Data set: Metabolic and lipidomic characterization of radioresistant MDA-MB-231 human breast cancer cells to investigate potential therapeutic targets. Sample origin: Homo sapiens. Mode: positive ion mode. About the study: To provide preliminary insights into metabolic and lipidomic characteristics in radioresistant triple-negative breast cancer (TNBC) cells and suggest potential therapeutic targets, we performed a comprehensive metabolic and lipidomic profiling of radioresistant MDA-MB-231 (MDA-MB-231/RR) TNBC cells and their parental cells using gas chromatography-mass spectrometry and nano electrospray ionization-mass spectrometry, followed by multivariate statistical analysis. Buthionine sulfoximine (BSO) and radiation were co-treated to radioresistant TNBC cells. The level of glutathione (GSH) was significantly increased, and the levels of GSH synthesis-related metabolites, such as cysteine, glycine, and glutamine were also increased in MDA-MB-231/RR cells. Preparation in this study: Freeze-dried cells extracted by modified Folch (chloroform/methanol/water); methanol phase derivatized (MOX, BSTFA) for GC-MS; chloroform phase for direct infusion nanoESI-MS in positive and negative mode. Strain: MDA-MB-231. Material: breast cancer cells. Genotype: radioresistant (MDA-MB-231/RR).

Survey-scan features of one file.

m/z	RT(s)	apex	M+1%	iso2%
804.6	79	4.7e4	-	-
761.4	79	5.8e4	-	-
592.6	80	4.7e4	-	-
592.9	80	4.4e4	-	-
1012.3	80	1.2e5	-	-
578.8	80	4.3e4	-	-
585.1	80	5.7e4	-	-
506.6	80	1.1e5	-	-
819.1	80	6.3e4	-	-
595.0	80	4.5e4	-	-
760.6	80	8.4e4	-	-
760.0	81	4.3e4	-	-
1011.3	81	1.4e5	-	-
787.3	81	1.0e5	-	-
1010.2	81	4.5e4	-	-
802.5	81	1.0e5	-	-
801.4	81	8.6e4	-	-
801.9	81	7.9e4	-	-
761.4	82	5.8e4	-	-
800.7	82	8.2e4	-	-
760.5	82	8.8e4	-	-
805.1	82	4.0e4	-	-
732.5	82	4.4e4	-	-
788.2	82	8.1e4	-	-
818.7	82	5.4e4	-	-
803.1	82	1.2e5	-	-
787.8	82	7.3e4	-	-
1013.3	82	6.6e4	-	-
800.8	83	7.6e4	-	-
1010.7	83	7.1e4	-	-
758.6	83	4.2e4	71	-
803.9	83	7.5e4	-	-
506.6	83	1.1e5	46	-
788.7	83	4.5e4	-	-
788.5	83	6.1e4	-	-
1012.3	84	9.8e4	-	-
800.4	84	7.5e4	-	-
804.4	84	5.5e4	57	-
594.8	84	5.2e4	-	-
786.7	84	1.1e5	-	-
